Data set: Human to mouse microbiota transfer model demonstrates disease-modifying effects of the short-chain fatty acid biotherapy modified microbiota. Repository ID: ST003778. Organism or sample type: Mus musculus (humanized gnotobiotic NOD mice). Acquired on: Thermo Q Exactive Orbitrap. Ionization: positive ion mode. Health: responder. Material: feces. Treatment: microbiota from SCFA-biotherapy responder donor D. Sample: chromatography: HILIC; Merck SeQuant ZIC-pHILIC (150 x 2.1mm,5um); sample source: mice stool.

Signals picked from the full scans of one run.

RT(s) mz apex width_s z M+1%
891 314.1351 1.5e6 16 - -
891 270.1190 1.3e6 18 - -
892 367.2228 2.2e6 17 1 26
892 410.1661 2.2e6 33 - -
893 206.1028 5.3e6 16 1 15
893 259.1404 4.1e6 17 1 9
893 247.0928 3.4e6 16 - -
893 256.1181 1.2e6 24 - -
894 154.0746 4.4e6 15 - -
894 301.1389 4.0e6 18 - -
894 282.1084 3.8e6 25 - -
894 170.0428 2.8e6 16 - -
894 280.1398 2.1e6 36 - -
894 487.2157 1.8e6 15 - -
894 337.1606 1.8e6 15 - -
894 149.0580 1.6e6 16 - -
894 432.2122 1.0e6 11 - -
895 287.1363 4.3e6 18 - -
895 226.0827 2.6e6 18 - -
895 230.0960 2.3e6 12 - -
895 158.0452 1.5e6 17 - -
895 132.1022 1.0e6 16 - -
895 148.0732 3.8e6 15 - -
895 324.1556 2.2e6 14 - -
895 148.0381 2.1e6 15 - -
895 148.0445 1.9e6 18 - -
896 351.1762 1.1e6 25 - -
896 268.1032 1.0e6 33 - -
897 308.0646 5.1e6 14 - -
897 316.1873 2.7e6 22 1 20
897 112.0507 2.3e6 15 - -
897 434.2140 1.8e6 24 - -
897 310.1137 1.5e6 22 - -
897 466.2305 1.4e6 17 - -
897 304.1870 1.2e6 16 - -
897 393.1875 1.2e6 16 - -
898 343.1986 1.9e6 11 - -
898 176.1036 1.7e6 13 - -
898 201.0876 1.1e6 17 - -
899 290.1356 3.9e6 46 1 15
899 147.0959 2.2e6 16 - -
899 432.1720 1.5e6 24 - -
899 432.2466 1.5e6 28 - -
899 341.1707 1.4e6 31 - -
899 369.2139 1.3e6 18 - -
899 173.0926 1.3e6 10 - -
900 142.0503 1.7e6 19 - -
900 358.2098 1.5e6 16 - -
901 160.1084 1.7e6 16 - -
901 147.0890 1.6e6 8 - -
901 294.1459 1.1e6 15 - -
901 349.1727 1.0e6 13 - -
901 171.0769 1.0e6 20 - -
902 283.1288 2.0e6 15 - -
902 293.1346 1.6e6 34 - -
902 375.1886 1.6e6 17 - -
902 228.0511 1.5e6 21 - -
902 303.1781 1.3e6 13 - -
902 419.2508 1.1e6 16 - -
903 240.1348 3.5e6 18 - -
903 362.1548 3.3e6 16 - -
903 169.0588 2.5e6 14 - -
903 85.0284 1.7e6 8 - -
903 149.0811 1.2e6 16 - -
903 101.0711 1.2e6 7 - -
904 136.0640 4.0e6 16 - -
904 97.0286 1.3e6 16 - -
904 707.2218 1.1e6 11 - -
905 206.0454 3.2e6 17 - -
905 332.1822 2.8e6 16 - -
905 236.1246 2.7e6 16 - -
905 147.0646 1.3e6 12 - -
905 314.1729 1.3e6 39 - -
905 533.2937 1.2e6 18 - -
905 180.0871 5.0e6 56 1 9
905 127.0391 3.4e6 16 - -
905 264.1084 3.1e6 15 - -
905 285.1436 1.9e6 16 - -
905 288.1198 1.9e6 26 - -
905 401.1928 1.3e6 23 - -
905 403.1823 1.2e6 30 - -
905 288.1558 1.1e6 18 - -
906 163.0604 3.8e6 41 - -
906 289.0922 2.5e6 14 - -
906 244.1660 2.0e6 26 - -
906 295.1557 1.8e6 17 2 39
906 315.1656 1.7e6 12 - -
907 145.0498 4.4e6 18 - -
907 662.2635 1.1e6 10 - -
908 243.1093 2.9e6 14 - -
908 373.1731 1.6e6 39 - -
908 448.2046 1.2e6 19 - -
909 120.0658 4.6e6 22 - -
909 398.2050 2.1e6 23 - -
909 345.1795 1.1e6 13 - -
909 432.2088 1.1e6 17 - -
910 334.1604 3.3e6 37 1 20
910 296.1607 2.2e6 27 - -
910 476.1625 1.4e6 15 - -
910 423.1869 1.0e6 26 - -
910 186.0879 1.0e6 36 - -
911 418.2025 3.8e6 42 - -
911 342.1262 2.6e6 14 - -
912 333.1647 2.0e6 16 - -
912 384.1510 1.9e6 31 - -
912 359.1572 1.6e6 20 - -
913 354.2027 3.6e6 17 - -
913 371.2296 2.4e6 16 1 27
913 241.0824 1.9e6 22 - -
913 376.1843 1.8e6 16 - -
913 249.1085 1.5e6 41 - -
913 367.1125 1.3e6 25 - -
914 311.1608 1.5e6 26 - -
914 313.0866 1.1e6 14 - -
915 254.1504 1.6e6 38 - -
916 460.2031 1.3e6 11 - -
916 313.1394 1.2e6 38 - -
916 330.1398 1.0e6 29 - -
916 291.1551 2.2e6 32 - -
917 245.1138 3.2e6 23 - -
917 139.0555 1.6e6 14 - -
917 118.0935 1.4e6 5 - -
918 118.0945 2.0e6 14 - -
918 331.1492 1.5e6 18 - -
918 358.1014 1.1e6 16 - -
919 120.0905 1.3e6 16 - -
919 330.1752 1.1e6 24 - -
919 132.0771 1.1e6 16 - -
920 118.0776 2.8e6 14 - -
920 202.0828 1.2e6 18 - -
921 266.0877 5.3e6 17 1 12
921 343.1722 1.5e6 27 - -
922 174.0878 4.3e6 27 - -
922 219.0980 3.3e6 17 - -
922 275.1361 2.9e6 20 - -
922 130.1593 2.5e6 48 - -
922 386.2043 1.7e6 19 - -
922 139.0686 1.5e6 16 - -
923 232.0457 1.9e6 15 - -
923 119.0835 1.8e6 12 - -
923 285.1572 1.3e6 14 - -
924 315.1797 2.1e6 20 - -
924 493.2817 1.6e6 69 - -
925 248.0593 2.7e6 18 - -
925 447.2093 1.6e6 28 - -
926 118.1011 2.8e6 5 - -
926 289.1516 1.9e6 15 - -
926 326.1709 1.4e6 25 - -
926 346.1704 1.1e6 13 - -
926 373.1609 1.0e6 17 - -
927 212.1217 3.2e6 15 1 17
927 287.1365 2.5e6 16 - -
927 220.0294 1.4e6 27 - -
927 303.1308 5.5e6 17 1 18
927 148.0042 2.2e6 19 - -
927 245.1865 1.2e6 17 - -
928 345.1646 4.1e6 16 - -
928 310.1767 2.9e6 21 1 20
928 128.0709 1.9e6 34 - -
929 206.0666 1.6e6 16 - -
929 227.1144 1.3e6 11 - -
930 415.1465 3.1e6 16 - -
930 318.1302 2.2e6 42 - -
930 383.1167 1.4e6 14 - -
930 327.1547 1.4e6 27 - -
930 273.1204 1.4e6 13 - -
930 263.1241 1.3e6 15 - -
930 143.0489 1.2e6 21 - -
931 162.0877 1.7e6 11 - -
931 422.1067 1.2e6 16 - -
932 403.1350 4.0e6 29 1 20
932 302.0995 2.3e6 16 - -
932 270.1453 1.3e6 18 - -
932 287.1227 1.2e6 14 - -
933 205.1189 5.6e6 15 1 9
933 406.2191 1.5e6 15 - -
933 458.2265 1.5e6 15 - -
933 221.0249 1.1e6 15 - -
933 305.1708 1.1e6 15 - -
934 277.1401 1.6e6 24 - -
934 175.1082 1.2e6 16 - -
935 184.0281 2.1e6 14 - -
935 224.0672 1.6e6 17 - -
935 281.1503 1.6e6 13 - -
935 283.1411 1.5e6 15 - -
935 318.1667 1.4e6 13 - -
936 299.1603 1.3e6 18 - -
936 386.6596 1.2e6 29 2 58
936 295.1656 1.2e6 20 - -
936 254.0694 1.1e6 29 - -
937 277.1228 3.2e6 26 - -
937 288.1193 2.4e6 17 1 22
937 257.1250 1.1e6 13 - -
937 274.0919 1.1e6 19 - -
938 285.1444 2.5e6 13 1 24
938 452.2153 1.6e6 14 - -
938 316.1874 1.4e6 27 - -
938 342.1398 1.1e6 30 - -
938 150.0765 5.0e6 17 - -
938 330.2028 4.3e6 14 1 23
